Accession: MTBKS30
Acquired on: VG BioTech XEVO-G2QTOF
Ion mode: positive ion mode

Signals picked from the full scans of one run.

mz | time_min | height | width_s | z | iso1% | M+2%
515.107 | 2.85 | 4.8e2 | 1 | - | - | -
141.957 | 2.85 | 3.0e2 | 3 | - | - | -
205.099 | 2.85 | 5.4e2 | 1 | - | - | -
691.206 | 2.85 | 4.1e2 | 1 | - | - | -
711.205 | 2.85 | 3.6e2 | 1 | - | - | -
110.019 | 2.85 | 5.2e2 | 2 | - | - | -
692.182 | 2.85 | 3.7e2 | 1 | - | - | -
202.951 | 2.85 | 3.7e2 | 3 | - | - | -
251.137 | 2.86 | 3.1e2 | 1 | - | - | -
515.108 | 2.87 | 7.4e2 | 1 | - | - | -
110.018 | 2.87 | 6.0e2 | 1 | - | - | -
295.059 | 2.87 | 3.3e2 | 1 | - | - | -
692.176 | 2.87 | 4.5e2 | 3 | - | - | -
705.163 | 2.87 | 6.1e2 | 1 | - | - | -
186.957 | 2.88 | 5.7e2 | 1 | - | - | -
708.177 | 2.88 | 3.8e2 | 1 | - | - | -
182.984 | 2.88 | 3.4e2 | 1 | - | - | -
111.019 | 2.88 | 4.1e2 | 2 | - | - | -
660.169 | 2.88 | 4.1e2 | 1 | - | - | -
711.206 | 2.88 | 3.5e2 | 1 | - | - | -
515.117 | 2.88 | 8.7e2 | 1 | 1 | 21 | -
693.192 | 2.88 | 3.4e2 | 1 | - | - | -
692.202 | 2.89 | 4.1e2 | 2 | - | - | -
705.172 | 2.89 | 3.8e2 | 1 | - | - | -
355.102 | 2.89 | 3.0e2 | 3 | - | - | -
190.086 | 2.89 | 3.1e2 | 2 | - | - | -
691.202 | 2.89 | 5.3e2 | 1 | - | - | -
251.140 | 2.89 | 3.3e2 | 1 | - | - | -
163.037 | 2.90 | 7.5e2 | 1 | - | - | -
110.020 | 2.90 | 5.3e2 | 3 | - | - | -
707.168 | 2.90 | 4.7e2 | 2 | - | - | -
295.058 | 2.90 | 3.2e2 | 1 | - | - | -
177.051 | 2.90 | 6.8e2 | 1 | - | - | -
517.133 | 2.90 | 3.6e2 | 1 | - | - | -
182.983 | 2.91 | 3.0e2 | 1 | - | - | -
774.214 | 2.92 | 3.1e2 | 1 | - | - | -
773.201 | 2.93 | 6.2e2 | 2 | 1 | 40 | -
660.164 | 2.93 | 3.0e2 | 1 | - | - | -
691.195 | 2.93 | 4.5e2 | 1 | - | - | -
628.160 | 2.94 | 6.1e2 | 2 | - | - | -
705.162 | 2.94 | 3.1e2 | 1 | - | - | -
707.191 | 2.94 | 4.9e2 | 1 | - | - | -
773.230 | 2.95 | 4.4e2 | 2 | - | - | -
186.958 | 2.95 | 4.0e2 | 1 | - | - | -
710.212 | 2.95 | 3.1e2 | 1 | 1 | 20 | -
169.976 | 2.95 | 4.3e2 | 6 | - | - | -
251.138 | 2.95 | 3.4e2 | 1 | - | - | -
186.955 | 2.95 | 3.7e2 | 1 | - | - | -
465.106 | 2.95 | 3.9e2 | 1 | - | - | -
265.151 | 2.96 | 7.9e2 | 0 | - | - | -
128.953 | 2.96 | 5.0e2 | 1 | - | - | -
355.100 | 2.96 | 7.2e2 | 1 | - | - | -
128.948 | 2.96 | 4.3e2 | 1 | - | - | -
111.022 | 2.96 | 3.7e2 | 1 | - | - | -
355.104 | 2.97 | 7.7e2 | 1 | - | - | -
627.144 | 2.97 | 7.3e2 | 0 | - | - | -
265.157 | 2.97 | 4.7e2 | 3 | - | - | -
353.083 | 2.98 | 3.4e2 | 3 | - | - | -
141.957 | 2.98 | 3.2e2 | 2 | - | - | -
111.021 | 2.99 | 3.7e2 | 1 | - | - | -
128.950 | 2.99 | 5.2e2 | 3 | - | - | -
186.957 | 2.99 | 4.8e2 | 1 | - | - | -
130.964 | 3.00 | 7.2e2 | 2 | - | - | -
130.161 | 3.00 | 4.1e2 | 1 | - | - | -
110.019 | 3.01 | 4.8e2 | 1 | - | - | -
182.985 | 3.01 | 4.2e2 | 2 | - | - | -
111.019 | 3.01 | 4.4e2 | 3 | - | - | -
169.970 | 3.01 | 3.1e2 | 2 | - | - | -
141.961 | 3.02 | 3.1e2 | 1 | - | - | -
365.137 | 3.02 | 3.0e2 | 2 | - | - | -
355.097 | 3.02 | 5.6e2 | 1 | - | - | -
130.158 | 3.03 | 5.9e2 | 2 | - | - | -
261.126 | 3.03 | 7.0e2 | 2 | - | - | -
130.160 | 3.03 | 6.9e2 | 1 | - | - | -
171.993 | 3.03 | 3.4e2 | 5 | - | - | -
130.969 | 3.04 | 6.3e2 | 1 | - | - | -
261.130 | 3.04 | 3.7e2 | 2 | - | - | -
181.052 | 3.04 | 4.0e2 | 1 | - | - | -
374.073 | 3.05 | 3.7e2 | 1 | 2 | 28 | -
238.054 | 3.05 | 3.6e2 | 1 | - | - | -
498.010 | 3.05 | 3.0e2 | 1 | - | - | -
762.117 | 3.05 | 6.2e2 | 4 | - | - | -
449.038 | 3.05 | 3.2e2 | 3 | - | - | -
551.626 | 3.05 | 6.6e2 | 1 | - | - | -
736.678 | 3.05 | 3.5e2 | 1 | - | - | -
145.065 | 3.06 | 3.3e2 | 1 | - | - | -
558.618 | 3.06 | 4.6e2 | 1 | - | - | -
558.125 | 3.06 | 4.9e2 | 1 | - | - | -
354.103 | 3.06 | 3.7e2 | 1 | - | - | -
728.666 | 3.06 | 3.9e2 | 1 | 2 | 60 | -
543.131 | 3.06 | 4.3e2 | 1 | 2 | 68 | -
543.647 | 3.06 | 3.3e2 | 1 | - | - | -
1116.176 | 3.07 | 5.4e2 | 1 | - | - | -
601.101 | 3.07 | 4.0e2 | 1 | - | - | -
914.225 | 3.07 | 3.2e2 | 1 | - | - | -
728.177 | 3.07 | 7.2e2 | 0 | - | - | -
377.080 | 3.07 | 3.5e2 | 2 | - | - | -
728.655 | 3.07 | 3.0e2 | 1 | - | - | -
709.192 | 3.07 | 3.6e2 | 3 | - | - | -
735.653 | 3.07 | 3.3e2 | 2 | - | - | -
737.658 | 3.07 | 3.2e2 | 1 | - | - | -
395.059 | 3.08 | 6.4e2 | 2 | - | - | -
338.095 | 3.08 | 3.3e2 | 1 | - | - | -
515.130 | 3.08 | 4.3e2 | 2 | - | - | -
602.084 | 3.08 | 4.2e2 | 1 | - | - | -
731.177 | 3.08 | 4.6e2 | 3 | - | - | -
735.146 | 3.08 | 3.8e2 | 2 | - | - | -
515.118 | 3.08 | 6.6e2 | 2 | - | - | -
1118.207 | 3.08 | 6.1e2 | 2 | - | - | -
1114.198 | 3.08 | 4.0e2 | 2 | - | - | -
323.058 | 3.08 | 3.6e2 | 1 | - | - | -
499.127 | 3.08 | 3.5e2 | 1 | - | - | -
914.197 | 3.08 | 3.2e2 | 2 | - | - | -
517.132 | 3.08 | 3.1e2 | 2 | - | - | -
141.958 | 3.08 | 3.3e2 | 2 | - | - | -
558.628 | 3.09 | 4.3e2 | 1 | - | - | -
401.174 | 3.09 | 3.7e2 | 0 | - | - | -
762.099 | 3.09 | 6.5e2 | 1 | - | - | -
135.044 | 3.09 | 4.5e2 | 3 | - | - | -
709.181 | 3.09 | 3.1e2 | 1 | - | - | -
914.222 | 3.09 | 4.3e2 | 1 | - | - | -
1090.252 | 3.09 | 3.0e2 | 1 | - | - | -
735.163 | 3.10 | 3.7e2 | 2 | - | - | -
139.038 | 3.10 | 3.3e2 | 4 | - | - | -
1115.164 | 3.10 | 3.1e2 | 1 | - | - | -
913.708 | 3.10 | 8.7e2 | 2 | - | - | -
270.005 | 3.10 | 5.9e2 | 6 | - | - | -
764.123 | 3.10 | 4.5e2 | 3 | - | - | -
558.608 | 3.10 | 8.3e2 | 3 | - | - | -
377.086 | 3.10 | 5.0e2 | 2 | - | - | -
515.109 | 3.10 | 5.0e2 | 2 | - | - | -
561.608 | 3.10 | 3.6e2 | 2 | - | - | -
338.101 | 3.10 | 3.1e2 | 1 | - | - | -
728.671 | 3.10 | 6.3e2 | 1 | - | - | -
762.088 | 3.10 | 4.1e2 | 1 | - | - | -
157.048 | 3.10 | 3.2e2 | 4 | - | - | -
561.118 | 3.11 | 7.5e2 | 2 | - | - | -
551.630 | 3.11 | 4.8e2 | 1 | - | - | -
601.080 | 3.11 | 5.6e2 | 3 | - | - | -
1115.189 | 3.11 | 3.8e2 | 2 | - | - | -
111.041 | 3.11 | 3.1e2 | 1 | - | - | -
377.078 | 3.11 | 4.3e2 | 1 | - | - | -
358.108 | 3.11 | 3.2e2 | 2 | - | - | -
728.163 | 3.11 | 6.4e2 | 1 | - | - | -
551.626 | 3.11 | 6.2e2 | 3 | - | - | -
558.107 | 3.11 | 5.8e2 | 1 | - | - | -
561.100 | 3.11 | 4.4e2 | 2 | - | - | -
374.072 | 3.11 | 3.1e2 | 1 | - | - | -
401.155 | 3.12 | 6.5e2 | 1 | 1 | 22 | -
762.109 | 3.12 | 6.2e2 | 3 | - | - | -
355.062 | 3.12 | 3.3e2 | 1 | - | - | -
474.246 | 3.12 | 7.4e2 | 1 | - | - | -
145.023 | 3.12 | 3.1e2 | 3 | - | - | -
171.100 | 3.12 | 3.7e2 | 3 | - | - | -
454.024 | 3.13 | 4.5e2 | 3 | - | - | -
217.155 | 3.15 | 7.0e2 | 3 | - | - | -
473.238 | 3.15 | 3.9e2 | 2 | - | - | -
473.254 | 3.15 | 3.0e2 | 2 | - | - | -
344.134 | 3.15 | 4.0e2 | 3 | - | - | -
111.019 | 3.16 | 3.2e2 | 3 | - | - | -
472.230 | 3.16 | 6.0e2 | 1 | - | - | -
709.191 | 3.16 | 3.7e2 | 2 | - | - | -
365.068 | 3.17 | 5.5e2 | 3 | - | - | -
128.950 | 3.17 | 3.2e2 | 1 | - | - | -
560.116 | 3.17 | 3.1e2 | 1 | - | - | -
400.166 | 3.17 | 3.1e2 | 1 | - | - | -
757.214 | 3.17 | 3.2e2 | 1 | 1 | 27 | -
393.067 | 3.17 | 8.1e2 | 1 | - | - | -
147.044 | 3.18 | 7.8e2 | 1 | - | - | -
165.055 | 3.18 | 5.1e2 | 1 | - | - | -
179.036 | 3.19 | 3.4e2 | 0 | - | - | -
169.976 | 3.19 | 3.3e2 | 3 | - | - | -
182.984 | 3.19 | 3.2e2 | 2 | - | - | -
165.050 | 3.19 | 4.0e2 | 1 | - | - | -
354.082 | 3.19 | 3.2e2 | 2 | - | - | -
219.101 | 3.19 | 8.6e2 | 1 | 1 | 14 | -
186.956 | 3.19 | 3.5e2 | 3 | - | - | -
454.012 | 3.20 | 3.2e2 | 1 | - | - | -
353.091 | 3.20 | 7.3e2 | 3 | - | - | -
182.988 | 3.20 | 3.0e2 | 3 | - | - | -
158.001 | 3.21 | 3.2e2 | 1 | - | - | -
473.245 | 3.21 | 4.8e2 | 0 | - | - | -
454.017 | 3.21 | 3.0e2 | 1 | - | - | -
356.102 | 3.22 | 3.7e2 | 1 | - | - | -
353.097 | 3.22 | 3.3e2 | 1 | - | - | -
473.254 | 3.22 | 4.2e2 | 1 | - | - | -
473.233 | 3.22 | 3.4e2 | 2 | - | - | -
473.246 | 3.23 | 5.6e2 | 2 | - | - | -
186.955 | 3.23 | 5.5e2 | 3 | - | - | -
128.950 | 3.23 | 4.7e2 | 5 | - | - | -
182.986 | 3.24 | 4.9e2 | 1 | - | - | -
130.966 | 3.24 | 7.3e2 | 8 | - | - | -
218.157 | 3.24 | 3.5e2 | 1 | - | - | -
200.128 | 3.25 | 4.3e2 | 1 | - | - | -
127.074 | 3.25 | 4.4e2 | 1 | - | - | -
171.992 | 3.25 | 3.0e2 | 1 | - | - | -
456.073 | 3.26 | 3.4e2 | 1 | - | - | -
456.066 | 3.27 | 3.8e2 | 1 | - | - | -
448.220 | 3.27 | 5.3e2 | 1 | - | - | -
456.071 | 3.28 | 3.8e2 | 1 | - | - | -
217.161 | 3.28 | 6.3e2 | 1 | - | - | -
478.157 | 3.30 | 5.4e2 | 1 | 1 | 34 | -
141.959 | 3.30 | 3.0e2 | 1 | - | - | -
478.151 | 3.31 | 7.7e2 | 2 | - | - | -
147.043 | 3.31 | 3.2e2 | 3 | - | - | -
165.055 | 3.31 | 3.6e2 | 1 | - | - | -
478.651 | 3.31 | 3.4e2 | 2 | - | - | -
177.050 | 3.32 | 4.4e2 | 1 | - | - | -
186.956 | 3.32 | 4.1e2 | 1 | - | - | -
182.985 | 3.32 | 3.0e2 | 3 | - | - | -
112.017 | 3.33 | 3.2e2 | 0 | - | - | -
292.175 | 3.33 | 3.1e2 | 1 | - | - | -
195.066 | 3.34 | 7.5e2 | 3 | 1 | 21 | -
186.955 | 3.34 | 5.3e2 | 3 | - | - | -
111.020 | 3.34 | 5.1e2 | 4 | - | - | -
207.064 | 3.35 | 3.9e2 | 1 | - | - | -
169.977 | 3.35 | 3.7e2 | 4 | - | - | -
130.968 | 3.36 | 5.3e2 | 2 | - | - | -
470.146 | 3.37 | 3.8e2 | 2 | 2 | 53 | -
177.056 | 3.38 | 6.8e2 | 1 | - | - | -
165.043 | 3.38 | 5.4e2 | 1 | - | - | -
291.180 | 3.38 | 3.4e2 | 1 | - | - | -
394.064 | 3.38 | 3.3e2 | 1 | - | - | -
370.101 | 3.38 | 3.8e2 | 1 | - | - | -
450.054 | 3.38 | 3.6e2 | 0 | - | - | -
288.017 | 3.38 | 3.5e2 | 2 | - | - | -
761.105 | 3.38 | 3.3e2 | 1 | - | - | -
392.043 | 3.38 | 3.3e2 | 1 | - | - | -
165.045 | 3.38 | 6.8e2 | 1 | - | - | -
470.156 | 3.38 | 6.0e2 | 2 | - | - | -
408.013 | 3.38 | 5.4e2 | 1 | - | - | -
139.037 | 3.38 | 4.3e2 | 1 | - | - | -
374.083 | 3.38 | 3.6e2 | 1 | - | - | -
760.092 | 3.39 | 7.5e2 | 1 | - | - | -
763.112 | 3.39 | 5.2e2 | 1 | - | - | -
551.127 | 3.39 | 6.0e2 | 2 | 2 | 48 | -
601.079 | 3.39 | 3.3e2 | 1 | - | - | -
559.615 | 3.39 | 5.1e2 | 1 | - | - | -
761.097 | 3.39 | 7.5e2 | 1 | - | - | -
377.086 | 3.39 | 3.8e2 | 1 | - | - | -
371.108 | 3.39 | 3.7e2 | 1 | - | - | -
139.040 | 3.39 | 6.1e2 | 2 | - | - | -
1117.206 | 3.39 | 3.9e2 | 2 | - | - | -
409.026 | 3.39 | 3.7e2 | 1 | - | - | -
470.654 | 3.39 | 3.5e2 | 2 | - | - | -
560.107 | 3.40 | 6.0e2 | 2 | - | - | -
372.130 | 3.40 | 5.7e2 | 2 | - | - | -
450.040 | 3.40 | 4.9e2 | 1 | - | - | -
1116.184 | 3.40 | 3.4e2 | 2 | - | - | -
1117.227 | 3.40 | 3.3e2 | 1 | - | - | -
399.144 | 3.40 | 3.2e2 | 3 | - | - | -
175.060 | 3.40 | 5.5e2 | 4 | - | - | -
129.055 | 3.40 | 4.5e2 | 2 | - | - | -
761.115 | 3.40 | 3.3e2 | 1 | - | - | -
762.108 | 3.40 | 8.6e2 | 2 | - | - | -
145.028 | 3.40 | 6.2e2 | 2 | - | - | -
450.048 | 3.40 | 4.2e2 | 1 | - | - | -
148.060 | 3.40 | 3.1e2 | 1 | - | - | -
760.084 | 3.40 | 7.0e2 | 2 | - | - | -
110.019 | 3.40 | 6.0e2 | 1 | - | - | -
551.118 | 3.40 | 4.2e2 | 2 | - | - | -
560.608 | 3.40 | 3.2e2 | 1 | - | - | -
165.042 | 3.40 | 5.4e2 | 1 | - | - | -
1116.202 | 3.40 | 4.6e2 | 1 | - | - | -
111.042 | 3.40 | 3.4e2 | 1 | - | - | -
157.049 | 3.40 | 8.7e2 | 2 | - | - | -
180.036 | 3.40 | 8.2e2 | 1 | - | - | -
1114.196 | 3.40 | 3.2e2 | 2 | 1 | 92 | -
111.044 | 3.41 | 4.6e2 | 2 | - | - | -
372.122 | 3.41 | 3.5e2 | 2 | - | - | -
762.098 | 3.41 | 6.0e2 | 1 | - | - | -
394.064 | 3.41 | 4.9e2 | 1 | - | - | -
139.038 | 3.41 | 6.5e2 | 1 | - | - | -
763.133 | 3.41 | 3.2e2 | 2 | - | - | -
762.118 | 3.41 | 5.2e2 | 1 | - | - | -
408.010 | 3.41 | 4.8e2 | 1 | - | - | -
356.109 | 3.41 | 7.6e2 | 1 | - | - | -
760.071 | 3.41 | 3.6e2 | 1 | - | - | -
559.601 | 3.41 | 3.3e2 | 1 | - | - | -
181.043 | 3.42 | 4.3e2 | 1 | - | - | -
270.007 | 3.42 | 3.1e2 | 1 | - | - | -
139.036 | 3.42 | 3.0e2 | 2 | - | - | -
129.053 | 3.42 | 3.0e2 | 2 | - | - | -
157.053 | 3.42 | 3.2e2 | 1 | - | - | -
559.090 | 3.42 | 3.0e2 | 0 | - | - | -
408.017 | 3.43 | 4.1e2 | 0 | - | - | -
392.044 | 3.43 | 3.1e2 | 2 | - | - | -
392.053 | 3.43 | 3.8e2 | 1 | - | - | -
398.138 | 3.43 | 4.4e2 | 1 | 1 | 23 | -
394.059 | 3.43 | 4.2e2 | 1 | - | - | -
177.054 | 3.43 | 5.3e2 | 1 | - | - | -
193.067 | 3.43 | 4.5e2 | 1 | - | - | -
130.966 | 3.44 | 6.4e2 | 8 | - | - | -
323.129 | 3.44 | 3.2e2 | 1 | - | - | -
354.098 | 3.44 | 3.1e2 | 1 | - | - | -
241.167 | 3.44 | 6.4e2 | 1 | - | - | -
449.046 | 3.44 | 7.2e2 | 1 | - | - | -
177.055 | 3.45 | 4.6e2 | 2 | - | - | -
341.151 | 3.45 | 3.4e2 | 1 | 1 | 38 | -
175.074 | 3.45 | 3.3e2 | 2 | - | - | -
111.022 | 3.45 | 3.1e2 | 2 | - | - | -
128.950 | 3.46 | 3.8e2 | 2 | - | - | -
387.205 | 3.46 | 3.3e2 | 1 | 1 | 36 | -
241.168 | 3.46 | 3.7e2 | 1 | - | - | -
163.112 | 3.46 | 5.0e2 | 1 | - | - | -
241.163 | 3.46 | 7.9e2 | 1 | - | - | -
355.094 | 3.46 | 4.1e2 | 1 | - | - | -
186.952 | 3.47 | 3.6e2 | 1 | - | - | -
161.131 | 3.47 | 4.5e2 | 1 | - | - | -
387.197 | 3.47 | 4.3e2 | 3 | - | - | -
440.112 | 3.47 | 3.0e2 | 1 | - | - | -
149.096 | 3.47 | 5.4e2 | 3 | - | - | -
135.117 | 3.47 | 3.5e2 | 1 | - | - | -
400.218 | 3.47 | 3.0e2 | 1 | - | - | -
432.275 | 3.47 | 3.4e2 | 1 | - | - | -
189.127 | 3.48 | 8.7e2 | 2 | - | - | -
225.147 | 3.48 | 5.9e2 | 2 | - | - | -
128.949 | 3.48 | 3.5e2 | 3 | - | - | -
163.110 | 3.48 | 3.3e2 | 1 | - | - | -
459.208 | 3.48 | 3.8e2 | 1 | - | - | -
111.020 | 3.48 | 4.1e2 | 3 | - | - | -
400.213 | 3.48 | 3.2e2 | 1 | - | - | -
432.264 | 3.48 | 5.0e2 | 1 | - | - | -
154.990 | 3.48 | 3.3e2 | 1 | - | - | -
189.124 | 3.49 | 4.3e2 | 1 | 1 | 23 | -
171.990 | 3.49 | 4.4e2 | 1 | - | - | -
215.073 | 3.50 | 4.1e2 | 2 | - | - | -
595.168 | 3.50 | 3.3e2 | 2 | - | - | -
111.018 | 3.50 | 3.7e2 | 2 | - | - | -
179.035 | 3.50 | 3.2e2 | 1 | - | - | -
355.111 | 3.50 | 5.0e2 | 1 | - | - | -
340.107 | 3.51 | 4.2e2 | 1 | - | - | -
165.055 | 3.51 | 3.3e2 | 1 | - | - | -
377.058 | 3.52 | 7.5e2 | 1 | - | - | -
215.070 | 3.52 | 4.1e2 | 1 | - | - | -
571.186 | 3.52 | 3.3e2 | 2 | - | - | -
355.105 | 3.52 | 4.5e2 | 3 | - | - | -
186.953 | 3.53 | 5.0e2 | 1 | - | - | -
128.950 | 3.53 | 4.9e2 | 2 | - | - | -
237.187 | 3.53 | 6.0e2 | 2 | - | - | -
186.956 | 3.55 | 5.2e2 | 4 | - | - | -
186.951 | 3.55 | 3.2e2 | 2 | - | - | -
164.041 | 3.55 | 3.1e2 | 3 | - | - | -
130.963 | 3.56 | 4.8e2 | 1 | - | - | -
186.955 | 3.57 | 4.3e2 | 2 | - | - | -
337.094 | 3.57 | 4.6e2 | 1 | - | - | -
345.127 | 3.58 | 4.4e2 | 2 | - | - | -
355.101 | 3.58 | 3.7e2 | 2 | - | - | -
111.020 | 3.59 | 6.0e2 | 1 | - | - | -
110.016 | 3.59 | 3.1e2 | 2 | - | - | -
432.147 | 3.59 | 3.1e2 | 1 | - | - | -
147.046 | 3.59 | 3.8e2 | 1 | - | - | -
571.185 | 3.59 | 3.2e2 | 2 | - | - | -
355.096 | 3.60 | 3.5e2 | 1 | - | - | -
182.985 | 3.60 | 3.5e2 | 1 | - | - | -
932.229 | 3.61 | 5.8e2 | 0 | - | - | -
171.993 | 3.62 | 3.6e2 | 1 | - | - | -
933.238 | 3.62 | 7.5e2 | 1 | - | - | -
186.961 | 3.62 | 4.3e2 | 4 | - | - | -
186.951 | 3.63 | 4.0e2 | 1 | - | - | -
110.020 | 3.63 | 5.4e2 | 6 | - | - | -
933.202 | 3.64 | 4.4e2 | 1 | - | - | -
169.977 | 3.64 | 4.5e2 | 6 | - | - | -
111.020 | 3.68 | 5.8e2 | 8 | - | - | -
407.071 | 3.68 | 3.4e2 | 1 | - | - | -
186.953 | 3.69 | 5.3e2 | 1 | - | - | -
369.123 | 3.71 | 5.4e2 | 1 | - | - | -
186.957 | 3.71 | 3.7e2 | 1 | - | - | -
186.955 | 3.73 | 4.0e2 | 1 | - | - | -
526.627 | 3.73 | 3.1e2 | 1 | - | - | -
527.604 | 3.74 | 3.2e2 | 1 | - | - | -
526.608 | 3.74 | 4.6e2 | 1 | 2 | 51 | -
169.979 | 3.74 | 3.2e2 | 2 | - | - | -
611.160 | 3.74 | 6.3e2 | 1 | - | - | -
611.168 | 3.74 | 6.4e2 | 1 | 1 | 34 | -
527.615 | 3.74 | 3.6e2 | 2 | 2 | 40 | -
934.277 | 3.75 | 6.1e2 | 1 | - | - | -
933.222 | 3.75 | 6.1e2 | 1 | - | - | -
611.187 | 3.75 | 3.6e2 | 1 | - | - | -
506.106 | 3.75 | 3.0e2 | 1 | - | - | -
186.959 | 3.76 | 3.6e2 | 2 | - | - | -
433.136 | 3.76 | 4.6e2 | 1 | - | - | -
128.948 | 3.77 | 3.4e2 | 1 | - | - | -
932.281 | 3.77 | 7.5e2 | 1 | - | - | -
611.160 | 3.77 | 6.1e2 | 0 | - | - | -
934.268 | 3.78 | 4.1e2 | 1 | - | - | -
377.071 | 3.78 | 4.9e2 | 1 | - | - | -
295.098 | 3.78 | 3.3e2 | 2 | - | - | -
165.050 | 3.78 | 3.0e2 | 1 | - | - | -
933.233 | 3.79 | 6.4e2 | 0 | - | - | -
339.115 | 3.79 | 3.8e2 | 2 | - | - | -
171.993 | 3.79 | 3.2e2 | 4 | - | - | -
225.168 | 3.80 | 8.6e2 | 3 | - | - | -
165.056 | 3.80 | 4.2e2 | 2 | - | - | -
339.108 | 3.80 | 8.5e2 | 2 | - | - | -
183.101 | 3.80 | 3.2e2 | 0 | - | - | -
186.955 | 3.80 | 5.0e2 | 3 | - | - | -
339.101 | 3.81 | 4.6e2 | 1 | - | - | -
651.248 | 3.81 | 3.8e2 | 1 | - | - | -
652.237 | 3.81 | 4.1e2 | 1 | - | - | -
